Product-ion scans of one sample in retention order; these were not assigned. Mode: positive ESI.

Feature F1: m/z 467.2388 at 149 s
[137.053, 57]
[143.000, 47]
[183.063, 100]
[219.139, 57]
[259.067, 53]
[281.136, 51]
[283.151, 94]
[284.120, 69]
[292.086, 47]
[295.200, 47]
[335.663, 51]
[383.112, 49]
[389.654, 57]
[434.899, 55]

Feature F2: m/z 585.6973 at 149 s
[110.069, 52]
[129.104, 70]
[186.126, 70]
[195.115, 48]
[203.067, 44]
[271.114, 49]
[272.130, 56]
[283.156, 81]
[323.146, 92]
[326.173, 44]
[337.105, 100]
[365.131, 52]
[466.761, 52]
[579.979, 52]

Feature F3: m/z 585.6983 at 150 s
[189.090, 100]
[217.080, 92]
[221.076, 61]
[245.147, 53]
[254.130, 59]
[260.143, 64]
[267.125, 64]
[268.160, 69]
[281.141, 68]
[283.151, 69]
[284.153, 56]
[323.149, 81]
[337.105, 71]
[343.195, 71]

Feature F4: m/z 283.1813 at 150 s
[153.089, 12]
[169.061, 15]
[188.115, 18]
[216.074, 18]
[223.134, 25]
[233.069, 14]
[238.128, 21]
[240.169, 19]
[247.129, 33]
[263.122, 18]
[265.140, 81]
[266.141, 17]
[267.166, 21]
[281.135, 100]

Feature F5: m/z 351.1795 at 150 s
[107.047, 85]
[124.076, 58]
[136.091, 58]
[141.100, 58]
[217.045, 68]
[249.125, 62]
[257.061, 55]
[261.189, 100]
[262.074, 68]
[278.112, 65]
[282.145, 62]
[285.135, 58]
[348.241, 55]
[349.160, 77]

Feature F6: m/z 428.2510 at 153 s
[99.042, 9]
[104.107, 71]
[105.124, 9]
[124.998, 23]
[125.095, 11]
[147.067, 7]
[184.073, 100]
[225.110, 17]
[235.116, 11]
[261.029, 7]
[404.466, 8]
[410.192, 27]
[415.241, 15]
[426.272, 8]

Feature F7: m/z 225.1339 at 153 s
[105.034, 45]
[113.018, 69]
[133.096, 43]
[139.078, 54]
[149.095, 70]
[163.111, 55]
[164.070, 100]
[167.071, 92]
[167.106, 53]
[179.104, 42]
[207.065, 55]
[207.101, 55]
[209.116, 57]
[223.094, 48]

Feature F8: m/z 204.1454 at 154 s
[95.086, 4]
[105.069, 4]
[114.087, 3]
[129.091, 4]
[143.106, 47]
[151.076, 4]
[158.118, 100]
[159.120, 8]
[160.039, 4]
[169.121, 4]
[172.102, 4]
[183.080, 4]
[202.097, 5]
[202.178, 30]

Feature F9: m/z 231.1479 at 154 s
[111.080, 37]
[121.101, 13]
[129.091, 17]
[139.076, 23]
[157.084, 100]
[167.108, 13]
[175.098, 38]
[176.097, 14]
[177.088, 22]
[183.059, 12]
[185.116, 11]
[195.099, 25]
[213.112, 89]
[227.994, 11]

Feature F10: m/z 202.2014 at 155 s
[102.057, 8]
[105.037, 6]
[143.107, 100]
[144.109, 20]
[147.075, 5]
[147.121, 6]
[158.116, 38]
[159.122, 6]
[159.976, 5]
[161.100, 6]
[169.092, 5]
[169.124, 7]
[193.097, 6]
[200.066, 6]

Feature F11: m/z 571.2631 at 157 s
[93.034, 9]
[110.032, 8]
[153.054, 11]
[181.049, 100]
[182.054, 21]
[199.060, 15]
[207.101, 8]
[239.088, 9]
[241.071, 9]
[273.113, 10]
[295.113, 14]
[319.119, 16]
[337.117, 13]
[343.103, 37]

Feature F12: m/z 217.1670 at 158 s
[95.087, 24]
[97.100, 32]
[102.045, 25]
[107.086, 27]
[125.095, 100]
[126.095, 23]
[143.107, 25]
[145.062, 28]
[171.068, 24]
[185.118, 39]
[189.091, 31]
[205.083, 29]
[209.103, 20]
[215.020, 21]

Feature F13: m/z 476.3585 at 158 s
[131.073, 5]
[133.087, 23]
[177.111, 21]
[219.124, 5]
[221.140, 13]
[251.100, 5]
[265.166, 7]
[309.187, 9]
[310.086, 5]
[371.226, 6]
[391.122, 5]
[415.250, 7]
[459.279, 100]
[460.284, 15]

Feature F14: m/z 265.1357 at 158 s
[115.054, 23]
[117.068, 19]
[128.063, 14]
[145.067, 25]
[173.059, 73]
[174.066, 16]
[190.063, 47]
[203.068, 15]
[205.087, 72]
[207.099, 100]
[208.105, 18]
[217.083, 33]
[223.100, 15]
[249.112, 24]

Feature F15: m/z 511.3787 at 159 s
[95.053, 5]
[181.052, 5]
[209.143, 5]
[219.104, 7]
[265.099, 11]
[265.139, 18]
[266.146, 6]
[267.120, 8]
[267.155, 100]
[268.159, 20]
[271.114, 6]
[338.106, 5]
[354.134, 5]
[430.651, 7]

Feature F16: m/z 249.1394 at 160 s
[115.055, 57]
[128.060, 45]
[129.068, 36]
[131.086, 37]
[141.069, 37]
[159.081, 36]
[161.097, 34]
[187.075, 100]
[189.091, 30]
[199.073, 31]
[204.078, 27]
[219.100, 29]
[221.117, 38]
[231.100, 33]

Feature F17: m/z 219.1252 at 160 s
[115.053, 35]
[116.062, 27]
[128.062, 51]
[131.050, 30]
[131.086, 30]
[141.070, 29]
[145.064, 22]
[155.059, 29]
[157.064, 39]
[159.079, 26]
[174.067, 28]
[189.091, 100]
[191.106, 32]
[201.091, 62]

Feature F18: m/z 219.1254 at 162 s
[105.031, 15]
[115.054, 22]
[128.062, 13]
[129.066, 20]
[141.068, 13]
[157.065, 20]
[158.069, 24]
[159.080, 20]
[169.064, 13]
[189.090, 100]
[190.093, 13]
[191.106, 12]
[201.092, 27]
[217.113, 12]

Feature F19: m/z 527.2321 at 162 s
[125.060, 24]
[151.041, 14]
[153.054, 33]
[154.060, 17]
[181.050, 100]
[185.079, 26]
[199.062, 20]
[219.100, 16]
[267.154, 19]
[283.162, 17]
[325.088, 14]
[343.099, 28]
[344.102, 22]
[525.283, 13]

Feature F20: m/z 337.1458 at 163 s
[109.102, 64]
[139.071, 64]
[170.071, 64]
[179.006, 75]
[180.042, 78]
[202.135, 78]
[209.068, 67]
[227.106, 67]
[231.079, 72]
[279.113, 67]
[281.061, 100]
[297.123, 72]
[326.079, 72]
[335.140, 89]

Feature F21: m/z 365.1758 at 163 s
[120.078, 57]
[123.043, 85]
[133.028, 57]
[139.118, 60]
[163.036, 55]
[165.083, 60]
[167.071, 87]
[202.107, 100]
[234.150, 55]
[261.128, 55]
[264.073, 66]
[279.068, 55]
[333.140, 77]
[363.173, 62]

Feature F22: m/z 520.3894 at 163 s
[133.086, 25]
[177.111, 28]
[181.046, 5]
[219.101, 10]
[221.137, 18]
[259.154, 4]
[265.160, 9]
[337.106, 7]
[459.283, 9]
[503.306, 100]
[504.312, 27]
[505.315, 6]
[507.487, 5]
[518.210, 6]

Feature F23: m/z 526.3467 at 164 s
[124.040, 48]
[151.039, 38]
[151.078, 38]
[181.049, 75]
[265.105, 68]
[267.117, 43]
[268.080, 55]
[281.140, 83]
[282.134, 45]
[283.155, 51]
[309.165, 38]
[347.090, 41]
[351.091, 38]
[524.208, 100]

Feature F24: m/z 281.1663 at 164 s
[121.026, 72]
[123.043, 70]
[123.078, 34]
[139.036, 65]
[151.072, 43]
[165.058, 39]
[165.089, 100]
[179.070, 36]
[181.086, 37]
[191.072, 34]
[193.094, 34]
[263.166, 34]
[265.144, 99]
[279.126, 55]

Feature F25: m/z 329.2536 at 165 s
[105.035, 38]
[120.080, 14]
[139.071, 21]
[149.059, 100]
[151.068, 15]
[155.106, 15]
[175.123, 16]
[237.089, 20]
[273.145, 24]
[277.144, 19]
[278.178, 15]
[293.114, 27]
[296.198, 16]
[313.160, 18]

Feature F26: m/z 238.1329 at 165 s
[99.044, 7]
[103.054, 13]
[105.033, 8]
[118.066, 6]
[120.081, 100]
[121.083, 18]
[125.095, 8]
[159.075, 5]
[163.077, 10]
[166.084, 31]
[192.102, 60]
[193.105, 7]
[219.102, 7]
[220.100, 4]

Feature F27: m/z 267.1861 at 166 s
[91.054, 9]
[123.080, 13]
[129.056, 11]
[141.090, 24]
[149.096, 9]
[166.063, 11]
[187.078, 11]
[193.086, 9]
[233.119, 11]
[249.146, 12]
[251.120, 10]
[253.109, 13]
[265.103, 59]
[265.141, 100]

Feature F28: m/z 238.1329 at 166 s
[103.054, 20]
[120.080, 100]
[121.083, 10]
[163.077, 29]
[166.086, 22]
[167.082, 13]
[175.143, 9]
[192.100, 51]
[193.108, 22]
[219.064, 12]
[219.100, 14]
[219.207, 12]
[220.097, 15]
[221.093, 10]

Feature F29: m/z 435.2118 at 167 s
[167.070, 72]
[181.049, 59]
[219.102, 18]
[221.083, 17]
[233.080, 76]
[234.081, 19]
[235.098, 20]
[251.090, 18]
[263.090, 41]
[281.103, 18]
[387.142, 31]
[399.141, 51]
[417.154, 100]
[418.160, 36]

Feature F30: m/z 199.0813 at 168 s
[123.044, 10]
[125.022, 17]
[126.025, 11]
[128.937, 8]
[140.046, 100]
[141.048, 19]
[145.052, 7]
[151.112, 8]
[155.070, 40]
[166.058, 7]
[167.102, 7]
[179.104, 16]
[183.096, 7]
[197.116, 8]

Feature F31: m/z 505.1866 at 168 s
[181.050, 72]
[182.051, 44]
[211.130, 31]
[225.011, 28]
[243.128, 37]
[261.106, 39]
[265.103, 100]
[265.139, 58]
[267.148, 37]
[283.154, 47]
[322.118, 32]
[502.122, 48]
[503.128, 48]
[503.197, 38]

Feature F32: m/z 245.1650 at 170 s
[97.066, 10]
[125.096, 56]
[143.108, 18]
[149.097, 11]
[153.091, 11]
[171.100, 89]
[172.103, 16]
[183.102, 15]
[189.112, 100]
[190.118, 16]
[207.144, 11]
[211.132, 31]
[225.112, 13]
[227.129, 39]

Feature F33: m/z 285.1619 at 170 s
[137.023, 52]
[177.162, 50]
[181.015, 50]
[191.179, 52]
[207.094, 58]
[209.124, 56]
[210.061, 65]
[215.108, 83]
[219.145, 50]
[224.144, 54]
[227.094, 60]
[265.145, 52]
[283.084, 67]
[283.151, 100]

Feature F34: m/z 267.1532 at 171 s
[105.037, 23]
[115.054, 27]
[117.069, 24]
[137.056, 22]
[153.093, 21]
[167.074, 27]
[173.095, 49]
[187.076, 28]
[189.124, 34]
[203.146, 22]
[231.142, 36]
[249.111, 100]
[250.116, 49]
[265.140, 58]

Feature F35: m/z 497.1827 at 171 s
[138.030, 3]
[140.047, 5]
[153.052, 7]
[171.064, 4]
[181.049, 100]
[182.052, 12]
[199.059, 14]
[325.092, 14]
[326.093, 3]
[343.101, 21]
[344.106, 5]
[495.182, 3]

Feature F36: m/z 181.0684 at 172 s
[95.012, 39]
[97.068, 35]
[99.042, 32]
[113.964, 43]
[119.054, 33]
[123.009, 52]
[137.099, 41]
[148.051, 65]
[151.067, 33]
[153.054, 100]
[154.057, 33]
[171.066, 41]
[172.068, 47]
[179.109, 35]

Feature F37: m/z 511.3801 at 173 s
[151.039, 11]
[167.068, 9]
[177.056, 7]
[181.048, 18]
[197.083, 8]
[267.158, 100]
[268.158, 26]
[269.075, 6]
[283.108, 7]
[295.087, 6]
[313.095, 12]
[319.125, 6]
[388.168, 6]
[451.184, 6]

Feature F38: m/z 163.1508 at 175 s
[101.096, 17]
[102.102, 6]
[103.054, 5]
[105.033, 30]
[107.071, 100]
[108.074, 11]
[110.049, 6]
[119.056, 9]
[119.087, 5]
[123.080, 5]
[128.063, 5]
[131.046, 5]
[143.105, 5]
[145.017, 14]

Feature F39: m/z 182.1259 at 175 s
[107.070, 12]
[163.132, 100]
[164.135, 12]

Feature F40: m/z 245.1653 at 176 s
[97.101, 21]
[105.067, 5]
[107.085, 17]
[115.049, 6]
[125.096, 79]
[135.078, 13]
[143.106, 8]
[153.089, 11]
[171.101, 100]
[172.105, 15]
[189.111, 83]
[190.116, 12]
[227.127, 70]
[228.132, 5]

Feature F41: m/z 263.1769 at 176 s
[125.096, 39]
[126.097, 4]
[135.082, 4]
[153.092, 5]
[171.101, 59]
[172.103, 6]
[189.111, 54]
[190.113, 4]
[209.153, 13]
[227.128, 100]
[227.163, 11]
[228.130, 15]
[245.138, 87]
[246.142, 16]

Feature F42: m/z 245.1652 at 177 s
[97.101, 8]
[125.096, 87]
[126.098, 7]
[135.079, 9]
[141.091, 6]
[143.107, 19]
[153.090, 13]
[171.102, 100]
[172.104, 9]
[189.112, 65]
[190.113, 13]
[191.106, 8]
[214.087, 6]
[227.127, 73]

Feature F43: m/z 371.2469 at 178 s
[105.069, 7]
[107.086, 8]
[109.099, 6]
[121.100, 8]
[133.101, 100]
[134.105, 6]
[135.079, 7]
[137.095, 40]
[149.131, 12]
[191.143, 80]
[192.146, 17]
[209.153, 20]
[236.146, 4]
[369.224, 14]

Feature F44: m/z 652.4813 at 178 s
[123.044, 14]
[177.109, 15]
[181.050, 22]
[223.033, 11]
[309.161, 27]
[337.105, 100]
[338.108, 31]
[339.123, 13]
[365.135, 12]
[366.139, 13]
[393.181, 13]
[478.666, 11]
[635.381, 33]
[636.405, 11]

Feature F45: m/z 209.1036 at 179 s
[91.054, 9]
[103.054, 7]
[121.064, 12]
[131.048, 12]
[145.028, 18]
[147.044, 14]
[149.059, 44]
[153.054, 10]
[177.055, 100]
[178.058, 9]
[181.086, 17]
[191.070, 71]
[192.074, 10]
[194.057, 13]

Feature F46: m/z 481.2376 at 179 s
[122.035, 19]
[137.059, 100]
[194.069, 17]
[211.074, 8]
[223.072, 9]
[237.092, 12]
[265.088, 10]
[285.111, 27]
[297.112, 31]
[298.115, 16]
[321.124, 10]
[421.165, 37]
[422.170, 11]
[433.162, 18]

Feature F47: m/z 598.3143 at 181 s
[145.063, 15]
[167.072, 30]
[173.059, 22]
[180.086, 13]
[190.063, 30]
[202.059, 14]
[205.086, 54]
[217.085, 33]
[235.096, 35]
[265.108, 100]
[266.110, 32]
[383.149, 14]
[401.159, 53]
[402.165, 16]

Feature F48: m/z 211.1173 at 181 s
[95.082, 29]
[105.070, 29]
[117.028, 30]
[125.061, 34]
[133.101, 43]
[135.116, 31]
[137.096, 55]
[149.060, 100]
[163.152, 49]
[167.072, 85]
[181.086, 36]
[181.132, 33]
[209.078, 45]
[209.118, 52]

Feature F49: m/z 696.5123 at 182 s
[133.085, 26]
[163.071, 37]
[177.112, 47]
[181.050, 27]
[265.165, 37]
[285.098, 34]
[323.143, 46]
[351.183, 31]
[353.215, 31]
[380.173, 38]
[410.218, 28]
[513.238, 29]
[679.408, 100]
[680.415, 37]

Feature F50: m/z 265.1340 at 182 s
[115.055, 81]
[117.069, 40]
[145.066, 37]
[167.065, 31]
[173.060, 100]
[174.070, 39]
[190.063, 64]
[205.085, 60]
[209.116, 67]
[217.085, 40]
[227.052, 48]
[249.146, 30]
[263.075, 35]
[263.125, 95]

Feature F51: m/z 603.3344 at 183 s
[205.088, 4]
[209.048, 25]
[209.083, 5]
[227.059, 41]
[228.063, 7]
[231.054, 4]
[245.070, 49]
[246.072, 7]
[263.081, 28]
[365.135, 7]
[415.164, 100]
[416.167, 30]
[417.173, 7]
[433.171, 5]

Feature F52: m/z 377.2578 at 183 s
[97.099, 11]
[107.085, 9]
[125.096, 13]
[133.065, 6]
[143.108, 6]
[171.102, 100]
[172.105, 12]
[179.069, 15]
[181.050, 5]
[189.111, 84]
[190.112, 9]
[217.083, 5]
[248.139, 4]
[375.103, 5]

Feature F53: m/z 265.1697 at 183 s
[107.086, 26]
[117.070, 29]
[145.064, 26]
[147.041, 25]
[153.020, 25]
[155.062, 30]
[173.060, 61]
[190.063, 40]
[197.114, 37]
[205.084, 74]
[209.118, 100]
[217.085, 73]
[249.149, 67]
[263.085, 32]

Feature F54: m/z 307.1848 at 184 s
[109.061, 18]
[120.076, 17]
[125.057, 20]
[136.848, 19]
[167.110, 17]
[193.044, 18]
[195.069, 16]
[205.128, 17]
[215.087, 26]
[219.130, 16]
[223.139, 27]
[224.102, 18]
[292.203, 21]
[305.138, 100]

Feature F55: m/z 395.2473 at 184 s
[95.049, 61]
[111.046, 57]
[138.070, 59]
[149.091, 61]
[150.071, 57]
[187.148, 57]
[193.086, 82]
[219.109, 57]
[237.114, 57]
[283.081, 57]
[319.093, 100]
[375.677, 64]
[376.722, 57]
[393.149, 77]

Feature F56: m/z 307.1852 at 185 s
[140.074, 19]
[153.126, 26]
[173.053, 21]
[196.073, 19]
[201.039, 20]
[214.088, 20]
[219.062, 19]
[242.084, 19]
[245.106, 23]
[251.087, 21]
[251.196, 28]
[263.089, 20]
[291.154, 28]
[305.133, 100]

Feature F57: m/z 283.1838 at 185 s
[105.074, 35]
[107.048, 100]
[133.063, 53]
[147.079, 96]
[161.098, 74]
[163.076, 41]
[165.091, 100]
[183.103, 78]
[187.112, 51]
[188.119, 37]
[207.105, 49]
[209.117, 54]
[267.158, 58]
[281.137, 40]

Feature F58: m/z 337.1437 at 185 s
[105.070, 37]
[109.097, 35]
[136.079, 37]
[145.100, 44]
[177.085, 34]
[183.069, 34]
[191.006, 41]
[193.053, 38]
[199.136, 34]
[248.081, 37]
[272.130, 41]
[291.325, 34]
[321.165, 35]
[335.180, 100]

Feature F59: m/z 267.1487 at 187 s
[101.060, 31]
[121.099, 31]
[127.075, 22]
[179.104, 17]
[181.123, 21]
[189.127, 22]
[207.138, 20]
[209.118, 100]
[210.120, 35]
[231.139, 17]
[232.138, 21]
[249.150, 99]
[250.152, 23]
[265.141, 72]

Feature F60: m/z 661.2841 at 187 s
[151.039, 18]
[153.052, 10]
[177.053, 31]
[181.050, 100]
[182.053, 19]
[183.059, 10]
[199.061, 18]
[273.112, 21]
[301.106, 26]
[319.115, 46]
[320.123, 18]
[325.093, 16]
[337.108, 13]
[343.102, 24]

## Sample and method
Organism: Homo sapiens
MS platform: maXis
Study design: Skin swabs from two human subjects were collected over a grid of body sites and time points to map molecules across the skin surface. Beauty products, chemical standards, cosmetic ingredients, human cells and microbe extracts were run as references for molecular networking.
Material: skin swab
Dataset: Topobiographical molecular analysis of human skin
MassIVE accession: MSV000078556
